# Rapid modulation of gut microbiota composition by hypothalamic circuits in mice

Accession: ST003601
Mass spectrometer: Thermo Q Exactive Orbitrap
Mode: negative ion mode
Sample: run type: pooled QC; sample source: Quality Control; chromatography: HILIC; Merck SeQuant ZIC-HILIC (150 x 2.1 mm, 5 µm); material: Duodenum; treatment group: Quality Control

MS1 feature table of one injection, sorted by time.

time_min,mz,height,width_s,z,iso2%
26.93,90.9944,1.3e5,26,-,-
26.93,228.9825,1.2e5,51,-,-
26.93,145.9509,9.8e4,71,-,-
26.93,146.9841,8.8e4,129,-,-
26.93,129.0400,4.7e4,61,-,-
26.93,325.8622,4.3e4,26,-,-
26.93,327.2331,3.3e4,58,-,-
26.93,270.9350,2.9e4,35,-,-
26.98,182.9973,1.7e5,26,-,-
26.98,195.9065,7.3e4,80,-,-
26.98,237.9503,6.9e4,64,-,-
26.98,313.9307,5.5e4,68,-,-
26.98,194.0829,3.9e4,100,-,-
26.98,160.8802,3.1e4,148,-,-
27.03,401.8988,8.7e4,148,-,-
27.03,154.9294,4.3e4,269,-,-
27.03,138.8613,4.1e4,183,-,-
27.03,242.8995,3.8e4,45,-,-
27.03,299.9310,3.6e4,71,-,-
27.03,166.8927,3.5e4,29,-,-
27.09,92.0106,7.8e4,19,-,-
27.09,153.0317,4.2e4,97,-,-
27.09,139.0161,3.2e4,64,-,-
27.09,120.9010,2.9e4,45,-,-
27.14,238.8585,5.2e4,225,-,-
27.14,127.9405,3.7e4,26,-,-
27.14,96.9231,3.7e4,32,-,-
27.14,459.8570,3.0e4,32,-,-
27.14,293.8227,2.7e4,23,-,-
27.19,184.8953,5.4e4,36,-,-
27.19,163.9300,3.8e4,71,-,-
27.19,247.9885,2.8e4,23,-,-
27.19,365.8320,2.8e4,42,-,-
27.25,235.9538,6.0e5,193,-,-
27.25,90.9814,3.5e5,23,-,-
27.25,182.9828,2.8e5,61,-,-
27.25,82.9465,7.0e4,39,-,-
27.25,195.0518,6.4e4,96,-,-
27.25,191.8631,5.6e4,209,-,-
27.25,165.0314,4.9e4,32,-,-
27.25,229.9375,4.7e4,116,-,-
27.25,125.0368,4.3e4,103,-,-
27.25,214.9541,4.1e4,71,-,-
27.25,256.8219,3.1e4,19,-,-
27.25,61.9751,2.9e4,151,-,-
27.30,262.8828,1.2e5,164,-,-
27.30,363.8347,4.6e4,96,-,-
27.30,295.8200,3.7e4,35,-,-
27.30,209.0670,3.2e4,29,-,-
27.30,224.9998,3.0e4,19,-,-
27.36,212.8853,4.4e5,253,-,-
27.36,322.8389,6.3e4,125,-,-
27.36,255.9220,4.0e4,19,-,-
27.36,155.8753,3.9e4,65,-,-
27.36,117.9299,3.9e4,52,-,-
27.36,155.0475,3.9e4,58,-,-
27.36,136.0163,2.9e4,39,-,-
27.36,62.0012,2.6e4,45,-,-
27.41,68.9958,7.2e5,29,-,-
27.41,208.9351,3.9e5,180,-,-
27.41,122.8955,3.5e5,244,-,-
27.41,168.8880,3.0e5,250,-,-
27.41,210.9321,1.7e5,157,-,-
27.41,213.9172,7.1e4,141,-,-
27.41,375.2754,4.7e4,39,-,-
27.46,190.8594,2.6e5,202,-,-
27.46,213.8841,1.7e5,241,-,-
27.46,148.9712,1.5e5,627,-,-
27.46,452.3014,6.4e4,122,-,-
27.46,91.0216,5.0e4,128,-,-
27.52,157.9772,2.1e5,273,-,-
27.52,182.9978,2.1e5,48,-,-
27.52,172.9587,1.9e5,138,-,-
27.52,112.9909,7.2e4,19,-,-
27.52,61.9901,7.1e4,23,-,-
27.52,188.8586,5.1e4,167,-,-
27.52,158.0833,4.3e4,52,-,-
27.57,315.8333,3.4e5,16,-,-
27.57,265.8505,2.4e5,13,-,-
27.57,219.8458,2.0e5,13,-,-
27.57,317.8303,1.8e5,74,-,-
27.57,267.8475,1.1e5,26,-,-
27.57,221.8428,8.6e4,90,-,-
27.57,145.8632,6.1e4,80,-,-
27.57,299.9188,5.6e4,77,-,-
27.57,282.8409,4.9e4,131,-,-
27.57,295.2278,3.3e4,61,-,-
27.62,316.9211,2.5e5,193,-,-
27.62,182.9809,1.8e5,87,-,-
27.62,187.8532,1.1e5,128,-,-
27.62,187.9425,8.6e4,51,-,-
27.62,347.8608,7.4e4,109,-,-
27.62,142.9829,7.3e4,100,-,-
27.62,61.9861,7.0e4,48,-,-
27.62,183.0049,6.9e4,58,-,-
27.62,417.8728,6.0e4,103,-,-
27.62,160.8361,5.8e4,58,-,-
27.62,178.9213,5.6e4,292,-,-
27.62,316.9102,4.2e4,144,-,-
27.62,182.9246,3.9e4,19,-,-
27.62,666.1634,3.2e4,71,-,-
27.62,186.8941,2.9e4,19,-,-
27.68,187.8706,1.1e5,141,-,-
27.68,214.8917,7.2e4,215,-,-
27.68,82.9465,6.4e4,16,-,-
27.68,183.0567,4.9e4,16,-,-
27.68,390.8537,4.7e4,183,-,-
27.68,113.0257,4.2e4,38,-,-
27.68,226.9967,3.5e4,48,-,-
27.68,232.9250,3.3e4,100,-,-
27.68,365.8316,3.3e4,29,-,-
27.68,299.9308,3.3e4,29,-,-
27.73,80.9752,6.9e5,55,-,-
27.73,157.8844,8.6e4,237,-,-
27.73,146.9729,7.1e4,61,-,-
27.73,248.8870,6.9e4,138,-,-
27.73,349.8580,5.6e4,100,-,-
27.73,245.9025,3.5e4,61,-,-
27.73,137.0005,2.8e4,39,-,-
27.79,135.0326,3.7e5,144,-,-
27.79,220.8735,1.0e5,151,-,-
27.79,403.3065,4.0e4,42,-,-
27.79,204.9325,3.8e4,93,-,-
27.79,246.8949,2.9e4,29,-,-
27.79,208.9742,2.8e4,26,-,-
27.84,136.0527,4.4e4,26,-,-
27.84,202.9298,3.1e4,19,-,-
27.84,185.8461,2.6e4,22,-,-
27.89,249.9219,6.2e4,157,-,-
27.89,92.0107,6.2e4,19,-,-
27.89,320.8420,5.7e4,87,-,-
27.89,181.9007,3.2e4,26,-,-
27.95,90.9940,8.7e4,32,-,-
27.95,102.9497,3.7e4,32,-,-
27.95,338.8131,3.4e4,55,-,-
27.95,144.0677,3.1e4,45,-,-
28.00,187.8549,7.9e4,42,-,-
28.00,291.8989,7.1e4,138,-,-
28.00,280.8539,4.6e4,45,-,-
28.00,162.0320,3.5e4,42,-,-
28.00,98.0256,3.4e4,26,-,-
28.00,165.9070,3.0e4,19,-,-
28.05,141.8691,5.7e5,273,-,-
28.05,182.9827,3.2e5,38,-,-
28.05,289.9019,1.8e5,189,-,-
28.05,163.8739,1.4e5,48,-,-
28.05,91.0144,1.2e5,67,-,-
28.05,374.8799,8.1e4,141,-,-
28.05,61.9900,5.8e4,42,-,-
28.05,168.9821,4.9e4,61,-,-
28.05,127.9405,4.2e4,77,-,-
28.05,123.9033,2.9e4,16,-,-
28.05,62.0013,2.7e4,32,-,-
28.11,143.8662,3.6e5,273,-,-
28.11,197.8904,2.7e5,282,-,-
28.11,170.8717,2.6e5,231,-,-
28.11,264.8799,8.1e4,161,-,-
28.11,232.9318,8.0e4,42,-,-
28.11,91.9907,7.6e4,176,-,-
28.11,162.8331,6.4e4,118,-,-
28.11,147.0310,4.8e4,48,-,-
28.11,163.9300,4.5e4,77,-,-
28.11,110.0261,3.7e4,29,-,-
28.16,182.9971,2.3e5,122,-,-
28.16,332.8951,1.1e5,128,-,-
28.16,235.8644,6.6e4,109,-,-
28.16,192.8563,5.9e4,125,-,-
28.16,247.9886,4.7e4,16,-,-
28.16,292.8962,4.0e4,29,-,-
28.16,262.9372,3.8e4,80,-,-
28.16,120.9023,3.3e4,29,-,-
28.21,199.8875,8.5e4,103,-,-
28.21,183.8493,6.0e4,22,-,-
28.21,209.9348,5.3e4,148,-,-
28.21,222.8303,5.0e4,87,-,-
28.21,154.8819,2.8e4,26,-,-
28.26,90.9804,2.3e5,29,-,-
28.26,136.8957,4.6e4,122,-,-
28.26,188.8587,3.6e4,77,-,-
28.26,129.0400,3.5e4,67,-,-
28.26,182.9732,3.2e4,29,-,-
28.26,253.8351,3.1e4,35,-,-
28.32,182.9222,5.6e4,116,-,-
28.32,191.9294,4.1e4,29,-,-
28.37,135.0326,3.6e5,138,-,-
28.37,186.8648,1.4e5,199,-,-
28.37,126.8822,1.2e5,234,-,-
28.37,136.9110,1.1e5,189,-,-
28.37,183.0050,9.6e4,16,-,-
28.37,146.0470,8.1e4,125,-,-
28.37,127.8712,3.8e4,148,-,-
28.42,258.8187,9.2e4,119,-,-
28.42,125.8741,6.0e4,154,-,-
28.42,261.8128,5.4e4,128,-,-
28.42,115.0413,4.8e4,48,-,-
28.42,232.0465,4.3e4,19,-,-
28.42,210.9695,3.6e4,103,-,-
28.42,188.8664,3.5e4,19,-,-
28.42,147.9714,3.4e4,35,-,-
28.42,138.8614,3.0e4,45,-,-
